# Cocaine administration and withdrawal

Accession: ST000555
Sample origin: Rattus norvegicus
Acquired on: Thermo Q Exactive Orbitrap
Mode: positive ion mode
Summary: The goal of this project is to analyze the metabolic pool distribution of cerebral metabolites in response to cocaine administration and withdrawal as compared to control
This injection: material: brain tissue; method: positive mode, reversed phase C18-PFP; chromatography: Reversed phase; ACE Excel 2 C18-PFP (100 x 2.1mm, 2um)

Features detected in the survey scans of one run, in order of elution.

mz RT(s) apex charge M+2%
862.5 233 3.1e4 - -
849.4 234 1.0e5 - -
848.6 234 9.7e4 - -
839.1 234 7.5e4 - -
504.4 234 5.4e4 - -
224.1 234 5.1e4 - -
843.6 234 4.2e4 1 -
672.6 234 4.0e4 1 -
885.8 234 3.7e4 - -
819.4 234 3.1e4 - -
306.2 234 6.7e4 - -
849.9 234 6.1e4 - -
976.0 234 5.5e4 1 -
502.8 234 5.4e4 1 -
859.9 234 5.2e4 - -
494.3 234 4.8e4 - -
851.5 234 3.9e4 - -
860.6 234 3.6e4 1 -
872.0 234 3.5e4 - -
896.0 234 3.2e4 - -
881.5 234 2.9e4 - -
795.3 235 6.9e4 1 -
159.2 235 6.6e4 - -
972.7 235 6.3e4 1 -
842.1 235 5.9e4 - -
907.6 235 5.3e4 - -
191.2 235 3.7e4 - -
969.5 235 3.5e4 - -
864.2 235 3.2e4 - -
935.6 235 3.0e4 - -
937.7 235 3.0e4 1 -
863.1 235 3.0e4 1 -
965.1 235 9.1e4 - -
293.0 235 7.6e4 - -
217.1 235 6.7e4 - -
901.6 235 6.1e4 - -
294.2 235 6.1e4 - -
996.6 235 5.5e4 1 -
963.8 235 5.1e4 - -
789.8 235 4.8e4 - -
